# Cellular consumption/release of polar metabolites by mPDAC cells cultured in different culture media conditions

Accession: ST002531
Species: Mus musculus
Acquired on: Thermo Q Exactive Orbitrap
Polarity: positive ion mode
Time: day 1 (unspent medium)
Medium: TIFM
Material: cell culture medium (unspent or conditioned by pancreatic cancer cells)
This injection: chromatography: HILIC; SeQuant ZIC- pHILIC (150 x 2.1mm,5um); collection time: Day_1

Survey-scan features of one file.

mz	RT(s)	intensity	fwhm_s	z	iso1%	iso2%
348.178	519	1.1e5	5	-	-	-
200.165	519	1.0e5	26	-	-	-
246.243	519	8.4e4	37	-	-	-
188.129	519	8.4e4	28	-	-	-
213.160	519	7.3e4	19	-	-	-
130.062	519	7.0e4	24	-	-	-
399.892	519	7.0e4	17	-	-	-
173.066	520	8.3e5	13	-	-	-
170.067	520	7.0e5	11	-	-	-
243.110	520	1.6e5	17	-	-	-
176.092	520	1.3e5	19	-	-	-
228.124	520	9.4e4	11	-	-	-
159.113	520	7.8e4	10	-	-	-
279.160	520	6.1e4	31	-	-	-
105.074	522	7.9e5	49	-	-	-
145.098	522	3.5e5	36	-	-	-
322.911	522	1.1e5	17	-	-	-
76.031	522	9.2e4	8	-	-	-
117.066	522	8.3e4	28	-	-	-
136.062	522	7.0e4	13	-	-	-
141.066	522	5.8e4	12	-	-	-
146.093	522	5.7e4	20	-	-	-
271.360	522	5.5e4	13	-	-	-
242.159	522	5.5e4	23	-	-	-
259.191	522	5.4e4	20	-	-	-
144.928	522	5.2e4	14	-	-	-
506.435	522	4.8e4	11	-	-	-
254.163	523	6.4e5	17	-	-	-
143.082	523	5.3e5	13	-	-	-
188.036	523	4.2e5	11	-	-	-
104.074	523	1.7e5	13	-	-	-
173.075	523	1.1e5	10	-	-	-
212.106	523	1.1e5	5	-	-	-
131.163	523	9.0e4	38	-	-	-
217.119	523	7.5e4	16	-	-	-
586.862	523	6.5e4	12	-	-	-
149.111	523	6.4e4	6	-	-	-
234.918	523	6.3e4	7	-	-	-
344.229	523	4.7e4	35	-	-	-
181.140	523	4.7e4	10	-	-	-
182.049	523	4.6e4	12	-	-	-
257.163	523	4.1e4	19	-	-	-
149.027	524	4.6e5	13	-	-	-
205.127	524	2.3e5	29	-	-	-
129.103	524	1.2e5	24	-	-	-
261.139	524	1.1e5	14	-	-	-
198.113	524	8.7e4	25	-	-	-
405.201	524	8.5e4	8	-	-	-
79.990	524	6.9e4	17	-	-	-
482.406	524	6.5e4	30	-	-	-
142.087	524	5.7e4	19	-	-	-
244.094	524	5.5e4	10	-	-	-
284.126	524	4.9e4	11	-	-	-
360.324	524	4.8e4	13	-	-	-
266.101	524	4.8e4	13	-	-	-
106.972	524	4.5e4	12	-	-	-
596.879	524	4.5e4	7	-	-	-
104.081	524	4.4e4	17	-	-	-
231.125	524	4.0e4	29	-	-	-
198.124	524	3.7e4	23	-	-	-
183.115	525	6.2e4	8	-	-	-
186.088	525	5.1e4	23	-	-	-
208.134	525	5.0e4	14	-	-	-
171.138	525	4.8e4	30	-	-	-
234.134	525	4.7e4	17	-	-	-
250.052	525	4.4e4	13	-	-	-
158.118	525	4.3e4	26	-	-	-
104.067	526	1.4e5	8	-	-	-
123.041	526	1.1e5	25	-	-	-
215.103	526	6.9e4	26	-	-	-
246.109	526	5.3e4	11	-	-	-
134.118	526	5.2e4	13	-	-	-
286.734	526	4.9e4	10	-	-	-
104.062	526	4.8e4	11	-	-	-
108.069	526	4.3e4	28	-	-	-
186.113	526	4.2e4	22	-	-	-
186.149	526	4.0e4	5	-	-	-
105.077	526	4.0e4	6	-	-	-
231.134	526	3.8e4	23	-	-	-
128.954	528	5.0e5	36	-	-	-
252.140	528	2.2e5	16	-	-	-
122.027	528	1.4e5	14	-	-	-
217.111	528	1.3e5	12	-	-	-
302.148	528	1.1e5	17	-	-	-
212.106	528	9.8e4	7	-	-	-
319.172	528	6.3e4	10	-	-	-
240.171	528	6.1e4	22	-	-	-
950.822	528	6.1e4	11	-	-	-
243.128	528	4.5e4	8	-	-	-
140.119	528	4.2e4	25	-	-	-
166.065	528	3.8e4	20	-	-	-
668.237	528	3.7e4	10	-	-	-
164.067	529	2.0e5	26	-	-	-
228.100	529	7.9e4	13	-	-	-
180.045	529	6.7e4	26	-	-	-
211.089	529	6.2e4	10	-	-	-
174.149	529	6.0e4	32	-	-	-
204.099	529	5.7e4	10	-	-	-
177.070	529	5.4e4	24	-	-	-
275.278	529	4.9e4	8	-	-	-
